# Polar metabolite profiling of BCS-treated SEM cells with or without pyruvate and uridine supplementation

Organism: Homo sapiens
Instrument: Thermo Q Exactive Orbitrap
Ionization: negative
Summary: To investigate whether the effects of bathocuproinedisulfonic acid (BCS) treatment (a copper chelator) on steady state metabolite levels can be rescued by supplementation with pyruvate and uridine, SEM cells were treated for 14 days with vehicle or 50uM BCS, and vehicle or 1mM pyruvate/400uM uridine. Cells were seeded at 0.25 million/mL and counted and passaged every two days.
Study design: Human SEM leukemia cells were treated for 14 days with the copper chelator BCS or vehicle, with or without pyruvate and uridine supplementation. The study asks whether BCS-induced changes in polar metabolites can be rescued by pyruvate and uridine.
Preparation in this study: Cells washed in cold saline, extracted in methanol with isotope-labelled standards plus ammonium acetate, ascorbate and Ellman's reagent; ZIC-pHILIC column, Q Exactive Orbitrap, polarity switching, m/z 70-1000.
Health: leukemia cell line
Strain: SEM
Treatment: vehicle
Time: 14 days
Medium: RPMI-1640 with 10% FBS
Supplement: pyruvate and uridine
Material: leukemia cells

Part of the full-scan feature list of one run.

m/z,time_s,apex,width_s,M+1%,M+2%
319.048,535,8.3e4,4,-,-
389.034,535,8.2e4,4,-,-
369.004,535,8.0e4,12,-,-
100.004,535,8.0e4,9,-,-
458.902,535,7.1e4,21,-,-
327.034,536,1.2e5,6,-,-
382.062,536,1.1e5,10,-,-
347.043,536,8.9e4,6,-,-
390.036,536,1.3e6,15,-,-
189.004,536,1.3e6,18,-,-
192.023,536,1.3e6,31,-,-
117.019,536,1.3e6,71,-,-
365.036,536,9.5e5,15,17,-
334.076,536,8.5e5,14,-,-
392.051,536,7.6e5,9,-,-
199.170,536,4.3e5,33,-,-
390.048,536,3.7e5,6,-,-
223.028,536,2.5e5,33,-,-
303.465,536,1.9e5,4,19,-
389.053,536,1.9e5,4,-,-
278.998,536,1.8e5,6,-,-
595.920,536,1.4e5,9,17,-
538.029,536,1.1e5,3,-,-
608.941,536,1.1e5,12,-,-
479.084,536,9.8e4,4,-,-
245.039,536,9.2e4,7,-,-
226.049,536,8.9e4,3,-,-
316.034,536,8.8e4,4,-,-
567.031,536,8.8e4,4,-,-
235.170,536,8.6e4,32,-,-
261.149,536,8.0e4,30,-,-
339.200,536,7.5e4,64,16,-
304.061,536,7.4e4,4,-,-
459.090,536,7.1e4,12,-,-
429.049,536,6.7e4,4,-,-
246.005,536,6.5e4,3,-,-
374.041,537,1.5e6,48,-,-
664.119,537,1.8e5,9,22,-
609.940,537,6.9e4,15,-,-
356.031,537,6.8e4,13,-,-
257.981,538,1.3e6,4,-,-
570.999,538,7.2e5,4,26,-
210.034,538,5.3e5,6,-,-
127.999,538,3.2e5,35,-,-
259.984,538,2.4e5,4,-,-
615.183,538,2.3e5,6,16,-
311.168,538,2.2e5,7,-,-
433.131,538,1.4e5,6,-,-
608.160,539,2.7e5,9,23,-
557.144,539,8.8e4,7,-,-
290.990,539,5.1e5,9,-,-
284.267,539,2.4e5,33,-,-
359.090,540,1.0e5,32,-,-
343.042,540,7.4e4,10,-,-
353.992,541,9.9e5,10,33,3
432.127,541,8.6e5,9,-,-
126.003,541,6.6e5,7,-,-
456.086,541,4.8e5,14,9,7
302.035,541,4.5e5,4,-,-
333.068,541,2.8e5,17,-,-
499.050,542,8.6e4,9,-,-
419.009,542,8.5e4,34,-,-
337.994,542,6.4e4,19,-,-
229.976,542,1.5e6,12,-,-
117.008,542,1.1e6,16,-,-
271.004,542,9.3e5,9,2,3
88.012,542,9.0e5,4,-,-
407.012,542,5.8e5,13,-,-
607.938,542,5.7e5,11,-,-
409.008,542,3.1e5,4,-,-
489.068,543,1.2e5,10,-,-
351.116,543,9.3e4,10,-,-
393.013,543,1.2e6,6,26,4
80.965,543,6.2e5,7,-,-
381.109,543,4.6e5,4,-,-
226.996,543,4.5e5,4,-,-
249.022,543,4.4e5,6,-,-
387.067,543,3.1e5,11,-,-
533.058,545,5.1e5,6,-,-
257.981,545,1.3e6,3,-,-
570.998,545,1.1e6,3,-,-
322.021,545,8.7e5,13,-,-
364.990,545,6.7e5,4,-,-
409.042,545,5.1e5,4,-,-
478.068,546,7.1e4,21,-,-
350.049,546,4.7e5,13,-,-
408.005,546,4.6e5,4,-,-
305.051,546,3.7e5,4,-,-
351.102,548,2.7e5,25,15,-
351.093,548,2.3e5,26,-,-
386.112,548,6.4e4,32,-,-
549.057,548,5.5e5,28,-,-
351.012,549,2.7e5,25,-,-
350.999,549,9.8e4,9,-,-
131.035,549,1.4e6,25,-,-
570.998,549,1.1e6,4,-,-
364.990,549,9.8e5,4,-,-
361.047,549,8.4e5,31,-,-
392.064,549,6.7e5,4,-,-
357.027,549,6.1e5,4,-,-
